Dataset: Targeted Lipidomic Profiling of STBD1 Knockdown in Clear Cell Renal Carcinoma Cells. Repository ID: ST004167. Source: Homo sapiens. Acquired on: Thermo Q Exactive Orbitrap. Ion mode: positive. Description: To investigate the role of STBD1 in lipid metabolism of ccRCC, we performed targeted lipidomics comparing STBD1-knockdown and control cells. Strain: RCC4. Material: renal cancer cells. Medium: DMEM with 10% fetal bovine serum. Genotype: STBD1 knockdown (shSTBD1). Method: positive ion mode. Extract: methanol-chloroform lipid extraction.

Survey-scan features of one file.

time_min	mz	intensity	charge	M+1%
8.31	1460.0639	3.0e5	1	67
8.33	788.5566	9.2e5	1	63
8.33	1486.0838	9.2e5	1	101
8.33	755.0383	4.3e5	-	-
8.33	519.1392	3.7e5	-	-
8.33	812.4941	2.9e5	-	-
8.33	1120.3071	2.8e5	2	109
8.33	839.5141	2.2e5	-	-
8.33	520.1394	2.2e5	1	53
8.36	739.6003	6.1e5	1	46
8.36	731.5535	5.0e5	-	-
8.36	678.5432	2.9e5	1	47
8.36	779.5429	2.0e5	2	51
8.36	551.5038	2.0e5	-	-
8.36	814.4941	1.3e5	-	-
8.38	884.6163	8.7e5	1	58
8.38	466.5349	8.1e5	1	37
8.38	1514.1169	7.7e5	1	67
8.38	732.6224	6.5e5	1	51
8.38	814.5726	3.9e5	1	64
8.38	1512.1010	3.7e5	-	-
8.38	1536.0972	3.2e5	1	104
8.38	1145.8184	2.4e5	-	-
8.38	820.5254	2.2e5	-	-
8.38	784.5119	1.9e5	-	-
8.41	732.4998	5.9e5	-	-
8.41	771.5139	5.0e5	1	38
8.41	1476.0385	4.2e5	-	-
8.41	866.6282	3.0e5	-	-
8.41	846.5414	2.2e5	-	-
8.41	768.0453	1.5e5	-	-
8.44	812.5484	9.1e5	1	37
8.44	586.4384	9.0e5	1	44
8.44	687.5594	6.1e5	-	-
8.44	797.5889	3.9e5	1	34
8.44	707.8531	2.8e5	-	-
8.44	581.4929	2.6e5	-	-
8.44	1502.0574	2.3e5	1	112
8.44	1562.1103	2.0e5	1	92
8.44	766.4765	1.2e5	-	-
8.46	1540.1325	6.1e5	1	95
8.46	664.4916	3.8e5	-	-
8.46	910.6327	2.5e5	1	63
8.46	482.2667	1.8e5	-	-
8.46	1529.0738	1.6e5	-	-
8.46	500.2772	1.6e5	-	-
8.46	757.5140	1.6e5	-	-
8.48	558.4860	7.7e5	-	-
8.48	202.1428	1.2e5	-	-
8.48	570.4580	1.1e5	-	-
8.48	704.5253	1.0e5	-	-
8.48	416.2150	1.0e5	-	-
8.48	271.2263	6.6e4	-	-
8.48	314.2683	6.3e4	-	-
8.51	886.6231	6.9e5	-	-
8.51	738.5277	6.6e5	1	49
8.51	1530.1382	5.2e5	1	132
8.51	785.9950	2.1e5	-	-
8.51	502.4983	1.9e5	-	-
8.51	264.2681	1.8e5	-	-
8.51	789.8030	1.5e5	-	-
8.51	689.3264	1.4e5	-	-
8.51	1493.1242	1.4e5	-	-
8.51	898.5538	1.3e5	-	-
8.51	282.2787	1.1e5	-	-
8.53	1566.1490	3.9e5	1	96
8.53	492.5503	3.8e5	-	-
8.53	1437.1374	2.7e5	-	-
8.53	1507.0980	2.2e5	-	-
8.53	759.4813	1.3e5	-	-
8.56	743.5442	4.2e5	-	-
8.56	1463.1535	4.0e5	1	87
8.56	1513.1025	2.6e5	-	-
8.56	736.5865	2.4e5	-	-
8.56	795.5602	2.4e5	-	-
8.58	1516.1329	9.0e5	1	78
8.58	848.5394	7.7e5	1	54
8.58	796.5269	5.9e5	1	58
8.58	758.4979	5.0e5	1	50
8.58	1538.1169	4.6e5	1	113
8.58	757.5667	2.5e5	-	-
8.58	883.6030	1.2e5	-	-
8.61	810.5284	2.0e5	-	-
8.61	746.5102	1.7e5	-	-
8.61	838.5120	1.6e5	-	-
8.61	710.5120	1.4e5	-	-
8.61	1159.3326	1.2e5	-	-
8.63	768.0462	1.2e5	-	-
8.63	1172.3424	1.1e5	2	160
8.63	270.2141	8.9e4	-	-
8.66	911.5627	6.8e5	1	44
8.66	758.5139	3.5e5	-	-
8.66	591.5351	3.5e5	1	30
8.66	821.5893	2.8e5	-	-
8.66	842.5690	2.4e5	-	-
8.66	453.2286	1.8e5	-	-
8.66	933.5444	1.3e5	-	-
8.66	851.5627	1.1e5	-	-
8.66	752.5526	7.7e4	-	-
8.66	583.5077	7.0e4	-	-
